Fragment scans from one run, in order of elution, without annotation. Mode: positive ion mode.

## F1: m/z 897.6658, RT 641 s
115.0753	82
117.0903	79
157.1232	42
159.1355	39
175.1323	78
186.1241	68
215.1481	40
233.1743	100
244.1681	43
273.1849	35
291.2136	65
302.2086	37
349.2543	56
367.2665	43
389.2490	34
621.4139	35
795.5446	35
897.6597	55

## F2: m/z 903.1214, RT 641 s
115.0770	23
117.0923	25
157.1203	25
175.1334	38
186.1245	43
215.1443	29
233.1762	31
244.1655	27
291.2169	20
302.2079	25
447.2874	33
505.3277	21
737.4984	21
899.6525	32
900.1420	82
900.6511	89
901.1373	36
903.1235	100

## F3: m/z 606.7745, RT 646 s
108.0846	23
117.0911	95
157.1228	37
175.1326	94
186.1214	23
233.1712	72
291.2208	23
313.1939	21
380.2454	35
389.2495	55
438.2891	18
445.2766	22
447.2923	100
467.2950	25
505.3357	75
561.3560	26
563.3714	80
603.4606	32

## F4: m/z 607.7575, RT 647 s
117.0903	55
175.1311	79
186.1273	35
215.1464	25
233.1742	42
291.2152	21
331.2063	43
337.1027	24
389.2488	100
390.2498	20
438.2830	26
447.2901	61
448.2866	22
503.3214	23
505.3329	59
506.3349	34
563.3751	52
605.4719	30

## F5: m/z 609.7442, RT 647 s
99.0810	12
117.0927	26
157.1035	19
175.1329	29
186.1258	16
233.1703	28
244.1642	14
291.2148	13
380.2429	16
389.2486	33
409.2621	15
447.2896	51
467.3072	13
505.3330	29
563.3743	47
564.3853	13
607.4684	13
609.7439	100

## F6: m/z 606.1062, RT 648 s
117.0905	64
157.1220	37
175.1318	76
186.1236	47
233.1759	50
273.1927	21
291.2157	39
313.1983	22
371.2376	31
387.2363	23
389.2494	76
438.2885	28
447.2878	89
467.3090	32
503.3200	27
505.3308	81
563.3732	100
603.4601	59

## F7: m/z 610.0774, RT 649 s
117.0896	20
175.1330	37
291.2185	20
313.1931	24
371.2334	23
380.2485	20
389.2472	56
409.7702	21
438.2829	20
438.7795	24
447.2908	72
467.3058	21
505.3349	50
563.3751	32
564.3793	25
607.4686	21
608.4738	23
610.0811	100

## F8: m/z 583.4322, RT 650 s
137.0975	7
144.0980	6
147.1139	7
153.0947	12
156.0665	6
159.1170	8
177.1261	6
235.1741	7
299.1615	100
300.1633	21
301.1733	6
303.1935	25
329.2108	6
337.1079	7
365.1344	6
429.3321	6
581.4465	10
583.4257	69

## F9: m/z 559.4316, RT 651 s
158.1074	2
159.1146	2
193.1247	4
215.1245	2
216.9212	2
233.2020	2
261.1416	4
262.1477	7
273.1354	3
275.1609	100
276.1644	10
277.1621	3
301.1799	4
303.1945	9
304.1891	2
411.3669	6
557.4639	2
559.4307	16

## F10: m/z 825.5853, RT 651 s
158.9628	7
165.1643	4
188.1526	4
199.1208	5
233.1593	4
247.0892	4
271.2041	4
281.2433	4
335.1675	5
343.9697	6
420.2407	4
422.8794	4
479.3571	5
488.3402	4
764.5692	6
823.5641	10
823.6768	7
825.5859	100

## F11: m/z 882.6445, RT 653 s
157.1203	81
175.1325	50
217.1914	57
227.1998	88
229.1405	42
233.1743	100
279.1783	43
284.7034	43
395.2659	79
407.2997	80
493.3389	45
591.3776	41
603.4674	45
737.4858	47
878.6440	55
879.6014	65
879.6602	56
880.6408	89

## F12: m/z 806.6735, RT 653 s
91.0100	11
153.1337	11
183.1608	11
226.9561	11
271.2585	11
289.2443	15
291.2209	10
307.2629	100
308.2635	26
309.2747	22
315.2670	10
323.2549	29
383.2533	11
489.3903	10
509.3977	11
629.4110	10
804.6398	15
806.6678	20

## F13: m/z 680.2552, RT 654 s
151.1213	2
205.1182	2
243.1339	2
249.1060	2
267.1204	2
337.0551	2
337.1044	38
338.1093	14
365.1352	100
366.1364	19
367.1394	3
399.3122	2
643.4319	5
644.4534	3
677.5350	3
677.6042	2
678.4421	2
678.5079	2

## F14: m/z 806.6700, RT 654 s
133.0848	10
183.2095	14
233.1829	9
289.2535	10
307.2613	100
308.2643	40
309.2797	12
315.2898	12
323.2615	34
324.2596	13
671.4453	12
772.6451	8
803.5687	16
803.6036	16
804.5579	9
804.5905	11
804.6419	10
806.6626	11

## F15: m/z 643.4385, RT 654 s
89.0619	9
163.0758	10
181.0514	15
209.0809	15
233.0748	40
235.0576	15
253.0685	41
263.1254	11
293.1753	12
309.1399	10
333.1638	19
345.1995	11
359.1859	12
359.2126	17
385.2361	18
459.3460	10
641.4808	29
643.4342	100

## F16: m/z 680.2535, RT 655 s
165.0918	2
177.1286	2
233.1119	2
239.1603	1
265.1411	2
337.0428	1
337.1016	39
338.1037	13
339.1050	2
365.1337	100
366.1382	25
367.1444	3
401.2344	2
545.4191	2
643.4295	1
677.5303	4
677.5908	2
678.5292	3

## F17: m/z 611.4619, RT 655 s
159.1199	11
233.1153	15
327.1933	55
328.1973	16
329.2082	33
329.2394	10
389.2533	14
409.2631	9
438.2799	16
438.7824	9
447.2915	21
503.3174	8
583.8962	9
608.4817	9
609.4107	82
609.5046	32
609.7475	100
611.4663	57

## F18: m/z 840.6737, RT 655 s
133.0828	11
175.1334	12
227.1986	36
371.2462	12
447.2918	10
501.3970	14
505.3973	15
523.4077	16
527.3984	21
536.7301	11
613.4198	12
679.4399	13
680.4696	13
836.6187	10
837.6145	21
838.5412	11
838.6255	15
840.6818	100

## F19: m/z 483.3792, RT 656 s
121.0997	7
140.1180	11
150.0966	5
185.1561	6
227.1409	100
228.1473	12
295.1052	6
337.1049	12
345.2262	5
394.4442	9
429.3366	6
481.2640	7
483.3760	61

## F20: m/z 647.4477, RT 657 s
105.0706	4
191.1022	3
201.1565	3
213.0751	21
253.0647	3
317.2100	3
333.1663	7
337.1022	100
339.3326	4
361.1948	4
389.2228	7
423.1923	3
535.3208	6
536.3214	5
537.3345	4
645.3940	3
645.4644	15
647.4462	34

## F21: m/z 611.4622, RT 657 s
117.0898	6
133.0880	7
173.1333	8
179.1131	7
313.1983	6
327.1908	77
328.1965	6
329.2059	100
330.2204	10
331.2143	8
447.2998	8
505.3287	6
545.4152	7
608.4916	8
609.4131	48
609.5045	26
609.7464	76
611.4631	56

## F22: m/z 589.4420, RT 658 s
149.0975	3
199.1686	4
217.1187	9
275.1643	5
303.1995	4
305.1711	100
306.1749	13
307.1805	6
311.1998	3
319.1917	3
333.1974	3
431.3494	3
445.3676	4
488.3787	3
587.4362	13
587.5410	7
587.7371	3
589.4445	34

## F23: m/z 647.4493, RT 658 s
145.1046	3
149.0591	4
165.0879	3
213.0738	13
219.0984	3
279.2350	4
333.2425	5
334.1748	3
337.1039	100
362.2341	3
365.2071	3
491.3214	3
535.3031	3
537.3339	4
644.4615	3
644.4839	4
645.4643	17
647.4497	27

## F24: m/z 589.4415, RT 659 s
108.0901	4
109.0883	5
185.1277	4
277.1380	10
279.1353	6
291.1516	7
301.1758	7
303.1865	5
305.1718	100
306.1761	24
307.1659	5
311.1995	7
371.2401	4
503.4685	4
586.4468	7
587.4211	10
587.5063	5
589.4438	41

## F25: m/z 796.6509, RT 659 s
178.1169	6
227.1239	7
227.1995	100
228.2039	18
233.1561	6
307.0826	5
337.0997	22
365.1317	5
433.3349	5
450.4452	5
483.3807	8
520.3456	6
583.4057	6
633.4131	5
793.5923	9
794.5986	7
794.6423	11
796.6479	25

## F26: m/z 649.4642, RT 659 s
213.0744	3
214.0771	2
255.2382	1
335.1769	2
337.1031	100
338.1071	17
339.1203	2
381.3897	1
400.2562	1
478.3120	1
536.3268	2
537.3317	2
589.4383	2
589.4702	1
646.4805	2
646.5191	2
647.4522	9
649.4609	14

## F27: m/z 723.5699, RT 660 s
99.0446	6
115.1128	7
117.0897	6
163.0740	7
173.1574	12
174.1603	5
250.1460	11
250.2551	6
262.2498	10
307.2589	6
309.2708	8
382.2192	8
443.2560	6
720.5276	7
721.5009	6
721.5522	9
721.5948	10
723.5739	100

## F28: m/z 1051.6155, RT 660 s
95.0848	3
242.9247	3
300.9748	4
321.2408	3
337.0876	3
453.0262	6
454.0321	4
567.4616	4
639.2335	5
760.4178	3
763.5259	3
771.3823	4
825.4224	4
858.5681	3
900.4931	3
1049.5970	31
1049.7253	3
1051.6180	100

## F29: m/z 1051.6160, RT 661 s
312.8432	3
335.2645	3
418.2551	5
453.0276	6
454.0643	4
455.0477	3
471.0312	4
509.1016	4
566.4521	3
583.1536	4
583.2332	3
696.2881	3
735.4836	3
956.5795	5
1049.5942	26
1049.8096	4
1049.8799	4
1051.6146	100

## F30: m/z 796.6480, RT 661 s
85.1124	5
143.0856	5
159.0830	5
199.1468	5
219.1673	6
221.1343	8
227.1971	100
228.1992	21
281.1699	5
283.2605	7
307.2623	6
337.1032	9
384.3572	5
392.2490	6
428.2776	5
483.3781	15
794.5552	7
796.6488	21

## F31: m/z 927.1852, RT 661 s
99.0785	47
115.0762	40
117.0904	87
157.1210	60
159.1395	47
175.1304	100
186.1229	70
233.1719	87
244.1611	39
273.1849	39
291.2177	51
331.2227	74
367.2669	48
447.2841	40
923.0259	47
924.7203	41
925.6818	63
927.1894	86

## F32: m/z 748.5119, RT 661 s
205.0899	11
215.0683	8
227.1953	43
251.0886	25
269.1006	26
350.1932	8
381.2209	8
411.2875	8
465.3583	7
589.4442	8
666.5233	10
687.4758	15
688.5370	12
744.5403	21
745.5464	36
745.6113	8
746.5342	19
748.5057	100

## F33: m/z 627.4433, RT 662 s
117.0915	71
157.1027	47
175.1306	100
215.1633	38
321.2388	36
331.2208	43
389.2464	41
447.2904	65
467.3072	35
487.3187	37
503.3062	35
505.3318	57
506.3391	43
545.3658	38
563.3723	69
621.4136	66
622.4182	35
625.4792	97

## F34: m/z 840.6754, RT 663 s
89.0606	4
117.0918	8
121.1015	4
130.0972	4
133.0814	6
157.1200	5
175.1353	4
227.2009	100
228.2024	10
277.2186	5
409.2614	5
467.3068	4
467.8253	7
501.3756	5
737.4940	4
837.6309	5
838.5794	6
840.6740	12

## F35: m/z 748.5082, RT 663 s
147.1156	9
149.1476	9
208.0991	10
227.1995	37
229.1896	10
249.1510	12
251.0911	49
269.1017	70
270.1034	12
281.1313	9
283.1715	12
365.1254	18
687.4830	31
688.5278	10
744.5447	15
745.5380	48
746.5651	26
748.5048	100

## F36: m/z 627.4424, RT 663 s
115.0760	37
175.1309	73
177.1169	31
233.1736	34
244.1633	56
279.1901	27
307.2612	30
331.2109	27
380.7386	28
389.2473	52
445.2774	37
447.2932	100
505.3377	57
563.3764	59
621.4129	36
622.4262	30
625.4343	26
625.4805	45

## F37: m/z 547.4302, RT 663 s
105.0697	4
121.0616	5
149.0556	5
217.1198	5
233.0749	6
233.1141	15
234.0843	5
234.1141	7
235.1293	100
236.1358	12
261.1446	10
261.1812	6
275.1544	5
337.1021	18
545.3521	4
545.4171	19
545.5852	4
547.4293	41

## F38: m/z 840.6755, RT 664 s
177.1225	6
209.1135	8
227.2008	100
228.2044	17
277.2114	5
283.2610	7
360.3034	6
425.3196	5
447.2829	5
495.3941	5
621.4113	6
641.4489	5
737.4941	8
795.5672	7
837.5935	12
837.6447	8
838.5923	8
840.6714	29

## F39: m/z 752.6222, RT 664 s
133.0885	4
162.0724	3
175.1449	4
183.2073	3
226.9503	3
227.2001	100
228.2021	21
315.2918	3
345.2093	4
370.2550	3
397.3892	4
665.6116	4
689.4767	4
713.4433	3
748.5422	5
749.5360	6
750.5363	10
752.6161	12

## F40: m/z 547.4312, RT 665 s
79.0497	5
107.0863	7
119.0463	4
182.8544	7
185.1460	5
191.0296	7
221.1179	5
223.1282	5
233.1141	21
235.1292	100
236.1335	26
261.1422	6
262.2244	8
265.1840	7
337.1082	28
338.1037	9
545.4151	13
547.4318	37

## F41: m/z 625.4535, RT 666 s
108.0866	30
117.0926	92
175.1315	100
186.1230	47
211.0919	48
233.1749	61
387.2356	39
389.2473	85
409.2712	35
445.2782	32
447.2904	98
503.3196	46
505.3327	65
563.3781	84
619.4075	31
621.4174	83
622.4189	32
623.4628	100

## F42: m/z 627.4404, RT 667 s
117.0910	70
157.1212	26
175.1322	64
186.1255	34
233.1739	67
291.2137	28
313.1987	29
380.2461	22
389.2479	60
409.2646	25
438.2843	35
447.2910	100
448.2932	31
467.3040	30
505.3332	53
563.3825	51
621.4131	55
625.4716	29

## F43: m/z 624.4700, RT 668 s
115.0768	20
117.0922	54
157.1202	46
175.1324	100
186.1255	22
233.1725	75
313.1991	21
331.2060	27
389.2496	58
438.2866	33
445.2742	23
447.2913	63
503.3160	22
505.3315	63
563.3767	37
621.4199	68
622.4241	26
624.4739	21

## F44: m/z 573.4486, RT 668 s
107.0827	7
125.0997	5
157.1108	6
158.9763	7
196.1227	6
261.1466	100
262.1494	12
263.1442	6
275.1631	6
287.1617	13
289.1734	13
311.2955	6
337.1060	24
338.0958	5
411.3651	18
412.3646	11
571.4482	9
573.4453	55

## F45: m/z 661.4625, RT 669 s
193.1439	7
197.0814	6
225.0757	15
227.1977	50
248.2182	5
375.2189	5
377.3313	9
403.2457	10
437.2154	5
489.3159	8
546.3789	9
549.3398	7
593.4492	9
601.4368	8
602.4376	6
658.5022	17
659.4696	37
661.4652	100

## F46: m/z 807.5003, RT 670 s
89.0575	2
175.1392	1
190.0219	1
255.0647	1
307.2551	1
309.2737	2
323.2559	1
325.2620	1
337.1030	28
338.1046	4
493.3869	100
494.3914	33
495.3932	7
643.4455	1
667.6055	1
749.5676	2
805.6048	2
805.6695	1

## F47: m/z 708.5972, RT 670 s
99.0469	3
107.0861	3
109.1019	5
183.1712	4
227.2004	100
228.1998	13
261.1083	3
271.2157	4
337.1103	3
365.1342	85
366.1357	20
438.7988	3
451.2861	3
453.2894	3
493.3829	3
553.4185	4
705.5222	3
708.5921	12

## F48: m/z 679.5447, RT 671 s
165.0898	2
187.1453	2
243.1382	3
337.1023	37
338.1053	11
365.0973	4
365.1356	100
366.1372	28
367.1403	5
391.2535	2
392.2345	2
397.2712	4
554.3752	2
676.4705	2
676.5101	2
676.5422	2
677.5312	12
679.5432	36

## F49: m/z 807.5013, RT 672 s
337.1034	35
338.1082	6
381.2648	3
493.3843	100
494.3890	33
495.3923	4
805.5590	1

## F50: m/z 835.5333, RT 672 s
117.0911	4
157.1210	2
175.1324	3
226.9463	2
233.1737	3
318.1708	2
365.1335	74
366.1387	14
367.1451	2
381.2588	3
493.3851	100
494.3900	29
495.3932	9
496.3896	2
764.5582	2
832.6832	2
833.5486	2
833.6949	3

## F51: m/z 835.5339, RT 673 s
99.0824	3
117.0908	3
135.0325	2
157.1203	2
226.9448	2
233.1761	2
346.1629	4
354.3490	2
365.1354	82
366.1411	17
367.1409	4
381.2600	8
493.3844	100
494.3923	30
495.3936	4
534.3632	2
764.5667	2
795.5287	2

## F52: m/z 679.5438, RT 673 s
139.0616	2
158.9630	2
183.1031	2
264.1294	2
279.1538	2
308.2602	2
337.1050	44
338.1078	5
361.2392	5
365.1352	100
366.1382	20
367.1353	2
379.2466	2
399.2018	2
677.4429	3
677.5328	9
677.5994	2
679.5476	30

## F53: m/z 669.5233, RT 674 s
83.0610	5
176.1369	5
227.2049	5
261.1083	4
294.2351	4
323.2609	8
325.1989	9
365.1365	19
381.2014	5
383.2181	14
385.1922	7
385.2321	9
387.2100	5
387.2511	9
388.2466	4
599.4584	6
667.5049	13
669.5262	100

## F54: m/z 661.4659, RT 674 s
225.0748	36
226.0763	8
227.0876	8
227.1992	100
228.2063	6
249.1072	14
309.2812	6
345.2031	7
361.2307	6
375.2089	14
490.3297	6
546.3603	8
549.3337	10
601.4410	15
602.4496	6
658.4990	45
659.4630	97
661.4645	76

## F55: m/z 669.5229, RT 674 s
117.0890	4
227.1985	7
228.2031	7
282.2764	4
323.2518	10
344.2226	4
357.1685	4
365.1340	15
366.1346	5
384.2171	7
385.2298	7
387.2481	14
401.2291	4
411.2477	5
600.4741	4
601.4614	3
667.4809	7
669.5237	100

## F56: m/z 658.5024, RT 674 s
179.0683	19
207.0679	11
225.0747	100
226.0729	19
226.9483	8
243.0875	16
343.2222	12
345.1951	15
373.2266	8
403.2508	9
546.3781	15
547.3777	9
549.3434	9
601.4493	22
655.4936	15
656.4506	9
656.5015	14
658.4948	70

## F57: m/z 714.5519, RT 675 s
157.0833	9
191.1356	8
200.9476	9
229.2050	8
262.2502	8
283.2650	12
300.2959	11
319.2276	9
323.2600	36
325.2786	14
337.0991	8
401.2303	9
443.3369	9
646.4579	9
694.6403	9
711.5156	13
712.5560	8
714.5537	100

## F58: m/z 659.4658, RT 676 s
137.0942	3
179.0657	3
189.0527	3
207.0641	8
225.0768	26
226.0790	4
227.2038	3
231.0604	4
249.1081	7
345.1980	9
375.2102	5
386.2039	4
546.3692	7
549.3314	3
656.5084	3
657.4747	5
657.5153	5
659.4619	100

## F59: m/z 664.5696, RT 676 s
89.0584	4
117.0929	5
149.1311	4
175.1210	4
189.0848	5
199.1427	5
225.0765	13
226.9584	4
227.1406	5
227.1992	100
228.2028	23
262.2503	5
343.2152	4
365.1347	7
383.2146	5
550.3574	4
661.4609	27
662.4665	20

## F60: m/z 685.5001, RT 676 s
119.0856	10
158.0796	9
200.1800	9
338.1003	11
339.3261	14
361.3902	10
365.1357	13
371.2606	16
385.2634	9
401.2261	100
402.2216	14
403.2377	19
527.3998	10
528.4073	10
619.4663	10
683.4797	23
683.5568	21
685.4995	88

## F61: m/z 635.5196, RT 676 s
107.0858	5
122.0690	5
151.1105	6
162.0952	5
181.1238	5
227.1767	5
229.9511	7
263.1609	6
277.2195	7
297.1820	5
327.1901	8
337.1052	16
343.2200	5
395.3719	5
411.3580	29
412.3597	9
633.4894	36
635.5175	100

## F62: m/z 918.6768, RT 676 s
99.0851	37
115.0737	66
175.1322	100
233.1720	37
273.1845	37
290.7226	36
302.2143	39
349.2607	42
365.1314	40
407.3069	41
599.4255	36
600.4290	36
737.5090	35
795.5377	74
852.6161	42
914.6418	44
915.1453	38
915.7452	46

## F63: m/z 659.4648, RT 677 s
119.0856	3
147.1220	3
189.0554	3
225.0753	23
226.0794	6
227.2012	3
249.1019	3
345.2411	3
373.2308	3
375.2093	4
489.3102	6
547.3772	3
549.3451	9
599.4632	3
601.4439	7
656.5025	3
657.4965	12
659.4644	100

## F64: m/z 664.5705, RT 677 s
145.1033	3
183.1717	4
201.1625	3
225.0789	3
225.1096	3
227.1990	100
228.2043	20
249.1483	4
325.1897	4
343.2235	3
362.9213	5
365.1400	9
383.2223	9
465.3505	4
510.3929	3
661.4684	22
661.6031	4
662.4728	10

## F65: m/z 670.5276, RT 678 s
99.0811	10
255.1138	9
303.1917	8
307.2679	9
323.2656	16
325.1979	8
359.1773	11
365.1398	22
383.2182	34
384.2275	10
385.2352	14
387.2075	9
387.2482	47
388.2576	30
389.2617	11
667.4893	20
668.4941	16
670.5237	100

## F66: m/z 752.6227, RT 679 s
89.0627	3
133.1018	6
173.1520	6
195.1482	3
227.1997	100
228.2039	14
255.2285	3
274.1450	3
315.2518	3
315.2851	3
320.1502	17
321.1565	5
469.2975	4
553.4141	3
593.4824	3
749.5803	4
750.5640	8
752.6255	17

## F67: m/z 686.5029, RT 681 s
122.0950	7
255.2544	10
261.1489	8
301.1579	9
307.2722	6
362.2522	7
401.2274	100
402.2314	33
403.2285	7
618.4508	6
651.6018	7
670.9813	6
682.5558	6
683.4870	14
683.5516	16
684.4756	10
684.5389	13
686.5012	13

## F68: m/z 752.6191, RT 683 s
117.0924	8
173.1530	19
185.1292	16
227.1985	100
228.2062	15
315.2581	12
320.1483	22
321.1523	10
338.1580	13
411.3672	9
469.2922	10
748.5757	8
749.5398	13
749.5885	13
750.5121	10
750.5825	13
750.7729	9
752.6180	10

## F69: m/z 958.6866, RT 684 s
99.0787	39
117.0882	55
157.1243	49
175.1315	100
186.1205	63
215.1646	34
233.1736	55
244.1644	44
291.2178	54
300.2262	34
505.3289	49
738.5048	47
954.6973	39
955.7035	69
956.2094	51
956.7071	33
957.1799	51
958.6859	76

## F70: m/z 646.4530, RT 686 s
115.0723	31
117.0908	63
175.1306	90
177.0903	28
233.1713	100
273.1714	26
291.2139	40
337.1036	82
337.2354	28
389.2459	35
438.2840	40
447.2918	38
505.3283	82
561.3648	28
563.3768	70
621.4226	58
622.4196	29
643.4945	60

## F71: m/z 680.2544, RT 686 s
209.1150	1
223.1313	1
243.0932	2
267.1588	2
279.1486	1
297.1643	3
335.2144	1
337.1021	37
338.1069	7
343.2249	2
344.2236	1
361.2357	3
365.1335	100
366.1370	23
367.1384	3
379.2416	1
677.5295	4
678.5360	3

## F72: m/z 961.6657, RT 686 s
115.0730	14
117.0924	15
157.1217	21
175.1297	15
206.1417	15
215.1392	16
233.1757	27
273.1840	19
302.2018	26
679.4664	17
737.4998	22
795.5598	17
958.1733	49
958.6794	63
959.1971	34
959.6912	37
960.1494	30
961.6713	100

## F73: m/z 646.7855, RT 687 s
115.0745	33
117.0908	28
157.1194	29
175.1322	37
186.1243	16
197.1116	14
233.1760	23
331.2162	12
337.1028	100
389.2524	26
445.2748	20
447.2902	46
503.3188	18
505.3310	51
561.3613	16
563.3673	33
621.4146	38
643.4877	12

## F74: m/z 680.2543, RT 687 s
151.1129	2
153.0910	2
154.0966	2
223.1301	3
226.9507	2
249.1452	2
252.1652	2
279.1544	1
297.1691	2
337.1037	47
338.1076	5
339.1153	2
361.2389	4
365.1335	100
366.1365	19
367.1319	1
677.5344	2
678.5225	3

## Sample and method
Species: Homo sapiens
Acquired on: maXis
Study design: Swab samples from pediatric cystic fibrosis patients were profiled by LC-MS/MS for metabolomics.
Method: maXis LC-MS/MS
Clinical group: pediatric cystic fibrosis
Dataset: Pediatric CF samples
Keywords: Cystic fibrosis, pediatric
MassIVE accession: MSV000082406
